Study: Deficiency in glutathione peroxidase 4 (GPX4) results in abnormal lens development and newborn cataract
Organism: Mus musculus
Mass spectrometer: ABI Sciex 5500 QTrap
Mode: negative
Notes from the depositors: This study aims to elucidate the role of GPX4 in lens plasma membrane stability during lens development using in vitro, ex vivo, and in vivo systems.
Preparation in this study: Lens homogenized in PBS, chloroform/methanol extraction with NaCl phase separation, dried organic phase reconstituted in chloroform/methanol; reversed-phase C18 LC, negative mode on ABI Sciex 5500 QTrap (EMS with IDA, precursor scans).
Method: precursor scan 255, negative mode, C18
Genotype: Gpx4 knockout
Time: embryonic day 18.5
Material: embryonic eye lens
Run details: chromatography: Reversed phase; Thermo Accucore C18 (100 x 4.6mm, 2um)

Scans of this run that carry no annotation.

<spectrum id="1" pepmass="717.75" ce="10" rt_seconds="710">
<peak_mz>227.18 228.23 253.15 254.31 255.20 256.23 281.17 282.25 553.96 657.90 677.85 697.89 717.41 717.92</peak_mz>
<intensity>44 39 57 45 83 60 32 44 53 57 35 30 100 64</intensity>
</spectrum>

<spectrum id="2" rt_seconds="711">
<peak_mz>405.13 690.44 716.92 738.96 750.92 766.09 776.87 826.58</peak_mz>
<intensity>4 26 23 10 60 4 100 12</intensity>
</spectrum>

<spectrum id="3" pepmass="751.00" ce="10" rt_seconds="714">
<peak_mz>255.29 452.20 480.22 516.88 540.87 558.90 566.89 670.82 690.40 690.60 691.37 750.90</peak_mz>
<intensity>100 24 38 4 12 8 16 12 54 16 88 40</intensity>
</spectrum>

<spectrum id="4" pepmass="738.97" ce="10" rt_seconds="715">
<peak_mz>255.28 259.24 303.22 304.21 374.99 406.94 436.91 452.20 453.25 464.90 510.91 618.90 718.85 738.88</peak_mz>
<intensity>49 10 100 67 14 9 9 25 13 15 12 13 14 26</intensity>
</spectrum>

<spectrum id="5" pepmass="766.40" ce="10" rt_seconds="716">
<peak_mz>281.19 282.21 302.30 303.21 304.26 305.19 470.98 479.20 480.23 541.97 639.90 716.33 766.33 766.66</peak_mz>
<intensity>10 15 11 100 95 37 7 12 35 11 9 15 9 9</intensity>
</spectrum>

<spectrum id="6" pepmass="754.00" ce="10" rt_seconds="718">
<peak_mz>428.91 441.95 489.91 529.91 549.91 565.87 590.02 613.92 653.97 673.92 693.87 713.92 733.91 753.90</peak_mz>
<intensity>60 47 43 53 52 44 56 34 36 50 56 55 71 100</intensity>
</spectrum>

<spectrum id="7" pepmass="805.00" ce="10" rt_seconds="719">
<peak_mz>281.21 410.94 416.99 456.99 497.03 560.94 564.86 600.94 640.94 660.93 744.96 745.38 784.80 804.84</peak_mz>
<intensity>47 43 43 46 38 93 45 62 45 45 45 57 44 100</intensity>
</spectrum>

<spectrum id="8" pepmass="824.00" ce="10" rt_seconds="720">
<peak_mz>359.97 410.01 429.95 457.95 599.88 639.95 659.90 677.85 717.36 718.35 723.87 763.84 803.82 823.90</peak_mz>
<intensity>24 23 27 22 38 25 36 21 35 100 36 33 30 81</intensity>
</spectrum>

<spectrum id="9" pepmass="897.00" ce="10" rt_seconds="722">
<peak_mz>305.05 335.02 341.04 376.05 411.00 528.94 586.90 630.87 638.89 672.94 756.86 816.90 876.88 896.81</peak_mz>
<intensity>49 55 73 66 46 47 45 49 46 100 52 47 94 96</intensity>
</spectrum>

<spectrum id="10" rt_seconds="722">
<peak_mz>302.91 689.97 715.87 743.00 750.91 766.75 776.90 788.83 803.13</peak_mz>
<intensity>6 15 52 5 37 6 100 10 8</intensity>
</spectrum>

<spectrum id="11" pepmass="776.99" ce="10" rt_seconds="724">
<peak_mz>153.01 253.25 255.22 256.26 281.23 452.99 478.22 479.23 480.16 505.01 716.38 717.41 756.94 777.00</peak_mz>
<intensity>8 67 100 18 8 13 21 14 9 13 71 76 8 12</intensity>
</spectrum>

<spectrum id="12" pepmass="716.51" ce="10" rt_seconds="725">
<peak_mz>253.20 255.26 280.20 281.20 282.24 283.26 396.86 478.26 478.89 479.25 480.25 576.86 696.87 716.48</peak_mz>
<intensity>65 100 6 22 7 7 6 49 9 50 35 17 15 92</intensity>
</spectrum>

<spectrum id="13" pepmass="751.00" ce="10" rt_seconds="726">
<peak_mz>227.18 255.22 256.18 354.96 398.98 452.16 462.98 486.99 546.90 550.90 690.42 691.38 730.88 750.97</peak_mz>
<intensity>56 99 28 24 32 24 27 23 30 34 30 100 32 38</intensity>
</spectrum>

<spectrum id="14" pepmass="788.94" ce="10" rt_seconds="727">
<peak_mz>281.27 338.95 456.89 460.84 485.00 504.91 564.90 582.91 584.93 604.89 624.90 708.87 748.94 788.89</peak_mz>
<intensity>60 69 38 36 40 41 41 46 67 59 48 47 63 100</intensity>
</spectrum>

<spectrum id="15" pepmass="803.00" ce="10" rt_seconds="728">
<peak_mz>253.25 255.22 281.22 282.28 283.30 310.27 434.90 478.21 480.30 550.95 742.36 743.43 802.90 803.37</peak_mz>
<intensity>42 77 48 34 34 26 32 51 60 40 73 100 34 47</intensity>
</spectrum>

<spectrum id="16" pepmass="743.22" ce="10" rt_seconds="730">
<peak_mz>281.25 282.21 311.13 404.90 408.91 459.29 479.26 534.91 576.92 578.91 699.36 702.97 743.11 743.47</peak_mz>
<intensity>12 17 17 12 12 16 36 17 16 23 12 13 13 100</intensity>
</spectrum>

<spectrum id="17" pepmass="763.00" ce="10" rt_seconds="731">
<peak_mz>301.18 387.24 388.27 389.16 405.27 406.22 407.27 497.00 538.93 598.96 716.47 717.44 762.69 763.11</peak_mz>
<intensity>26 8 11 6 20 29 8 5 7 5 100 34 6 4</intensity>
</spectrum>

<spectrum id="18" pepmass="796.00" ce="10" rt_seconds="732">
<peak_mz>305.28 352.04 353.98 465.21 466.17 467.18 494.23 510.96 656.01 715.93 735.84 736.05 775.78 795.90</peak_mz>
<intensity>71 50 44 71 65 87 48 45 47 47 100 68 45 97</intensity>
</spectrum>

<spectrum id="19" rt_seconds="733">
<peak_mz>509.87 536.71 555.67 659.65 672.91 690.56 700.90 716.13 740.89 750.33 766.77 776.56 790.97 802.77</peak_mz>
<intensity>17 12 10 45 16 10 32 33 18 28 48 100 23 21</intensity>
</spectrum>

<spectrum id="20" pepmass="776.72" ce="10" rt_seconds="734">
<peak_mz>253.24 253.63 255.26 329.17 461.01 464.25 473.02 478.19 480.24 488.88 491.11 676.92 716.36 776.54</peak_mz>
<intensity>55 13 88 18 26 30 9 54 23 10 13 14 100 31</intensity>
</spectrum>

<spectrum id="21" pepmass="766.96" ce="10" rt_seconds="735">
<peak_mz>303.20 305.26 331.27 331.71 332.25 401.25 478.97 546.95 578.95 646.91 706.89 727.04 746.87 766.88</peak_mz>
<intensity>64 98 100 18 36 16 18 19 16 27 21 17 21 22</intensity>
</spectrum>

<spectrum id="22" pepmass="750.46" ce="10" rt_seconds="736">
<peak_mz>255.20 303.20 304.20 305.26 329.29 403.18 438.24 445.32 446.25 452.26 463.20 464.23 690.39 750.37</peak_mz>
<intensity>24 100 28 18 29 17 41 18 38 20 43 90 46 41</intensity>
</spectrum>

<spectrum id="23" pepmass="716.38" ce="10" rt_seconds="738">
<peak_mz>196.12 253.16 253.31 255.24 281.25 283.29 301.01 388.27 434.27 452.27 455.99 460.14 478.20 716.47</peak_mz>
<intensity>6 14 6 100 84 7 6 20 6 10 6 10 27 77</intensity>
</spectrum>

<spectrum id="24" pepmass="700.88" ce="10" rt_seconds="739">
<peak_mz>253.21 315.05 323.15 336.93 388.86 392.91 463.30 464.23 476.98 491.83 516.96 534.90 680.85 700.84</peak_mz>
<intensity>67 24 32 19 24 21 24 100 23 21 21 24 20 39</intensity>
</spectrum>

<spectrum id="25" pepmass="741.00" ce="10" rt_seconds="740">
<peak_mz>305.28 325.08 384.96 400.99 452.94 513.00 516.99 532.87 536.90 554.95 601.01 680.89 720.96 740.94</peak_mz>
<intensity>50 41 58 52 56 59 41 49 74 39 49 66 83 100</intensity>
</spectrum>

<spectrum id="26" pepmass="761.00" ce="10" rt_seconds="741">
<peak_mz>387.27 388.99 405.22 408.96 445.03 508.93 537.05 715.47 740.89</peak_mz>
<intensity>13 5 40 4 5 4 4 100 5</intensity>
</spectrum>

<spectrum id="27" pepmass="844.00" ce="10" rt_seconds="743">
<peak_mz>309.21 365.33 467.12 469.22 559.94 613.95 637.96 646.49 737.93 739.84 763.90 783.97 808.50 843.77</peak_mz>
<intensity>22 33 18 25 18 19 31 100 17 16 23 15 28 93</intensity>
</spectrum>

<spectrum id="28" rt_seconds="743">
<peak_mz>583.30 690.70 699.38 716.88 751.06 766.45 777.08 802.13</peak_mz>
<intensity>6 15 8 100 6 8 10 10</intensity>
</spectrum>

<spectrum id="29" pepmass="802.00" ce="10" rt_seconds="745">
<peak_mz>217.06 253.24 255.23 281.21 281.39 285.16 301.15 301.74 302.15 309.20 361.16 742.39 802.10 802.39</peak_mz>
<intensity>12 15 28 9 8 8 100 7 67 9 6 34 7 12</intensity>
</spectrum>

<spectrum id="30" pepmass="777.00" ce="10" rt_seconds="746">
<peak_mz>331.25 332.27 386.90 392.98 444.20 463.17 481.25 489.00 572.89 657.00 716.86 717.40 776.92 777.07</peak_mz>
<intensity>100 40 29 23 31 28 23 24 33 24 24 44 27 24</intensity>
</spectrum>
